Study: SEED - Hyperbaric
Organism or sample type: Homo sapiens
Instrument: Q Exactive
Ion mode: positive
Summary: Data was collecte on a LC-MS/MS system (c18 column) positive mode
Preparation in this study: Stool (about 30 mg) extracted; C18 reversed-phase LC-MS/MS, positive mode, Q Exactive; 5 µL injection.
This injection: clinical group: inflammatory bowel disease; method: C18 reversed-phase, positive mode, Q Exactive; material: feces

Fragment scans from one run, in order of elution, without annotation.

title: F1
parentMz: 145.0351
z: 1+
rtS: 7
mz: [56.965, 62.929, 72.081, 84.960, 85.963, 86.096, 97.008, 98.096, 99.044, 100.076, 100.112, 102.970, 103.955, 120.981, 121.966, 122.019, 128.107, 135.008]
intensity: [34, 17, 34, 1000, 25, 44, 35, 26, 39, 17, 16, 248, 12, 119, 115, 474, 47, 17]

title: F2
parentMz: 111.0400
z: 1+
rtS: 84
mz: [56.965, 60.045, 70.013, 70.942, 72.937, 77.999, 79.018, 83.061, 87.004, 88.004, 88.023, 89.002, 90.948, 96.009, 97.009, 97.028, 98.007, 108.015]
intensity: [542, 37, 86, 45, 38, 47, 838, 48, 1000, 165, 554, 30, 35, 115, 111, 38, 35, 28]

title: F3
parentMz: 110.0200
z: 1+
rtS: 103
mz: [56.965, 70.013, 72.937, 77.999, 79.018, 82.065, 86.006, 87.004, 88.004, 88.023, 90.948, 96.009, 97.010, 100.024, 105.003]
intensity: [93, 25, 25, 56, 133, 10, 33, 1000, 37, 90, 22, 116, 19, 10, 12]

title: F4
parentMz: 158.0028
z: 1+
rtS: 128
mz: [55.935, 72.937, 78.997, 88.968, 90.948, 97.008, 102.091, 106.992, 107.950, 111.968, 112.112, 125.002, 125.961, 128.951, 135.945, 143.073, 146.961, 153.956]
intensity: [220, 44, 57, 54, 48, 395, 34, 345, 42, 35, 55, 1000, 66, 253, 117, 53, 187, 92]

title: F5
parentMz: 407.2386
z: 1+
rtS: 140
mz: [70.065, 72.081, 84.044, 84.081, 86.096, 110.071, 116.071, 120.081, 129.102, 164.107, 210.112, 212.128, 230.138, 233.165, 271.201, 323.196, 353.206, 371.218]
intensity: [721, 288, 118, 631, 970, 134, 113, 446, 710, 368, 210, 159, 127, 144, 131, 1000, 202, 267]

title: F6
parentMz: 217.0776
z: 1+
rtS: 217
mz: [72.081, 157.041, 161.047, 173.042, 217.078]
intensity: [40, 231, 6, 9, 1000]

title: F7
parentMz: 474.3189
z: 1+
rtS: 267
mz: [74.060, 81.070, 95.086, 102.055, 107.085, 109.101, 120.065, 121.101, 145.100, 147.117, 159.117, 161.132, 209.132, 213.164, 319.242, 337.253, 456.312, 474.317]
intensity: [59, 49, 85, 148, 150, 41, 554, 48, 45, 57, 77, 54, 152, 79, 175, 384, 297, 1000]

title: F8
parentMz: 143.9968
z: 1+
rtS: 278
mz: [56.965, 62.929, 70.013, 79.018, 80.016, 81.014, 84.960, 86.096, 88.023, 91.028, 97.028, 98.096, 99.044, 102.970, 103.955, 120.981, 121.966, 122.019]
intensity: [116, 48, 122, 1000, 12, 21, 418, 14, 654, 14, 34, 34, 14, 103, 30, 54, 321, 110]

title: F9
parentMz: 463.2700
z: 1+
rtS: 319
mz: [79.054, 81.070, 85.897, 93.070, 95.086, 107.086, 115.993, 121.101, 191.106, 210.234, 213.184, 463.266]
intensity: [53, 74, 46, 73, 110, 62, 53, 76, 70, 52, 59, 1000]

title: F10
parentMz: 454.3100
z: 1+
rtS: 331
mz: [74.097, 81.070, 90.977, 107.086, 119.086, 140.068, 145.101, 147.117, 159.117, 237.874, 270.114, 383.295, 384.297, 401.309, 413.262, 436.510]
intensity: [38, 11, 12, 18, 13, 1000, 32, 12, 11, 11, 11, 238, 21, 78, 13, 13]

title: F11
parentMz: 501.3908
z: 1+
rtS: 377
mz: [151.076, 387.290, 399.410, 416.319]
intensity: [1000, 332, 132, 158]

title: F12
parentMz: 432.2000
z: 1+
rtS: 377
mz: [75.969, 80.995, 89.060, 90.977, 121.101, 158.964, 199.026, 238.996, 360.251, 361.254, 396.229, 432.204]
intensity: [26, 24, 31, 215, 25, 44, 28, 31, 1000, 99, 194, 264]

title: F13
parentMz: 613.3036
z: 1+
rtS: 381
mz: [51.052, 56.087, 64.978, 89.060, 102.068, 104.108, 202.085, 313.153, 314.159, 325.151, 367.434, 594.823]
intensity: [29, 31, 34, 57, 44, 42, 152, 1000, 179, 49, 39, 46]

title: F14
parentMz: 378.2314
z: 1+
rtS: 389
mz: [57.071, 58.022, 61.004, 243.090, 261.101, 287.297, 319.195, 320.197, 337.205, 338.209, 355.215, 356.219, 378.231]
intensity: [13, 12, 11, 216, 104, 14, 269, 26, 1000, 95, 508, 32, 21]

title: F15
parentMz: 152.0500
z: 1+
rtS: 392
mz: [58.066, 59.073, 78.999, 87.004, 88.004, 88.023, 89.002, 97.009, 98.007, 100.014, 108.039, 111.020, 111.968, 115.964, 128.019, 133.975, 138.980, 152.047]
intensity: [156, 295, 49, 68, 526, 165, 90, 383, 59, 96, 45, 136, 48, 134, 86, 93, 89, 1000]

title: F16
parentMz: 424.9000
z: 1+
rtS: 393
mz: [79.054, 85.028, 90.977, 107.086, 112.911, 136.080, 220.935, 288.921, 294.102, 308.987, 314.283, 404.376]
intensity: [16, 62, 1000, 18, 14, 15, 620, 385, 20, 15, 16, 19]

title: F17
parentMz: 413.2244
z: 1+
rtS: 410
mz: [86.097, 89.060, 95.085, 128.107, 145.134, 151.075, 165.091, 191.107, 205.122, 271.154, 345.238, 346.240, 395.363]
intensity: [27, 12, 12, 10, 28, 160, 10, 48, 11, 14, 1000, 122, 26]

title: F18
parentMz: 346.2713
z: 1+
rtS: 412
mz: [283.157, 346.272]
intensity: [8, 1000]

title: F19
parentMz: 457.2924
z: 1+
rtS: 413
mz: [89.060, 90.977, 121.065, 165.092, 184.890, 284.827, 321.277, 457.287]
intensity: [79, 72, 68, 64, 50, 48, 64, 1000]

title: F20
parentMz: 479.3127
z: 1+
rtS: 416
mz: [90.977, 129.987, 136.881, 140.068, 165.091, 294.986, 315.229, 343.221, 479.313]
intensity: [85, 58, 45, 99, 94, 48, 167, 185, 1000]

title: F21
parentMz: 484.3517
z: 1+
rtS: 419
mz: [51.077, 90.977, 162.947, 201.229, 321.276, 322.279, 484.351]
intensity: [13, 15, 15, 19, 631, 33, 1000]

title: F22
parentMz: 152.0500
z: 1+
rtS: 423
mz: [58.066, 59.073, 78.999, 87.004, 88.004, 89.002, 97.010, 98.007, 100.015, 100.024, 106.015, 111.020, 115.964, 117.960, 128.019, 133.975, 138.980, 152.047]
intensity: [135, 262, 62, 126, 1000, 170, 684, 94, 172, 50, 56, 143, 242, 55, 52, 148, 116, 753]

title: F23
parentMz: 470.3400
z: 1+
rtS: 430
mz: [81.031, 90.977, 129.988, 158.964, 172.050, 213.089, 225.090, 234.141, 265.962, 279.227, 319.260, 321.276, 322.280, 338.121, 381.128, 442.072, 456.218, 470.337]
intensity: [14, 39, 67, 12, 14, 103, 11, 11, 13, 14, 19, 668, 70, 10, 10, 10, 10, 1000]

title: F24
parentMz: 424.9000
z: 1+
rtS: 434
mz: [75.963, 90.977, 158.964, 220.935, 288.922]
intensity: [27, 1000, 30, 805, 433]

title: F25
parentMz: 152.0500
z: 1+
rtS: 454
mz: [58.066, 59.073, 78.999, 87.004, 88.004, 89.002, 97.010, 98.007, 100.014, 106.015, 111.020, 112.018, 115.964, 117.960, 128.020, 133.974, 138.980, 152.047]
intensity: [76, 145, 54, 80, 1000, 169, 689, 107, 230, 42, 213, 46, 220, 46, 49, 130, 145, 433]

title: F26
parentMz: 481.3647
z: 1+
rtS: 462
mz: [64.914, 67.887, 90.977, 158.964, 226.952, 399.355, 481.366]
intensity: [36, 36, 226, 69, 50, 42, 1000]

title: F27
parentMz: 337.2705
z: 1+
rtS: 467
mz: [51.916, 52.934, 90.977, 94.886, 95.086, 184.889, 337.270]
intensity: [20, 21, 26, 26, 23, 167, 1000]

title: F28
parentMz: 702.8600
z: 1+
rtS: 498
mz: [69.039, 90.977, 128.155, 158.964, 226.952, 242.092, 362.925, 465.140, 566.430, 684.362]
intensity: [49, 436, 45, 545, 1000, 46, 235, 58, 49, 54]

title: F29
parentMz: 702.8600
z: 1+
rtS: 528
mz: [85.895, 90.977, 158.964, 210.118, 226.952, 246.047, 331.955, 362.928, 416.240, 513.973, 670.957]
intensity: [41, 458, 744, 44, 1000, 47, 43, 102, 45, 53, 51]

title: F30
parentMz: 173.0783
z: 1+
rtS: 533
mz: [61.901, 65.002, 70.899, 81.012, 86.097, 97.935, 130.061, 162.028, 173.079]
intensity: [57, 63, 54, 66, 171, 77, 158, 69, 1000]

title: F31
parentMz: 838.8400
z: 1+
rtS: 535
mz: [84.985, 90.977, 145.975, 157.818, 158.964, 213.783, 226.952, 257.969, 362.928, 381.452]
intensity: [61, 143, 100, 64, 563, 76, 1000, 78, 119, 96]

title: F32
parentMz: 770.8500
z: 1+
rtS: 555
mz: [69.896, 90.977, 155.953, 158.964, 226.952, 233.850, 362.928, 398.904, 494.929]
intensity: [55, 452, 79, 770, 1000, 63, 140, 78, 68]

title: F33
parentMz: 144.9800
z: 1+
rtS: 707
mz: [59.061, 62.929, 86.060, 103.956, 121.966, 122.970, 144.982]
intensity: [277, 167, 27, 89, 1000, 12, 61]

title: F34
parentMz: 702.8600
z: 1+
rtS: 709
mz: [90.977, 158.964, 226.952, 227.955, 294.938, 362.926, 430.916]
intensity: [445, 517, 1000, 20, 46, 132, 27]

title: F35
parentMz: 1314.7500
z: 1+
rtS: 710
mz: [64.924, 90.977, 107.048, 153.090, 158.964, 226.952, 362.926, 1206.925, 1250.361]
intensity: [56, 304, 62, 71, 351, 1000, 126, 76, 75]

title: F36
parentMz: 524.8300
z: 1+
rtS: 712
mz: [76.049, 90.977, 151.016, 181.921, 184.889, 252.876, 253.876, 320.864, 328.342]
intensity: [42, 48, 43, 50, 1000, 706, 62, 394, 54]

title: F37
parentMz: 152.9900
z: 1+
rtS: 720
mz: [70.942, 71.940, 84.960, 88.004, 88.023, 88.952, 89.002, 97.010, 98.007, 100.014, 101.011, 111.020, 111.968, 112.967, 115.964, 117.960, 129.979, 133.975]
intensity: [531, 122, 110, 462, 69, 193, 361, 252, 275, 186, 145, 88, 1000, 137, 124, 104, 500, 77]
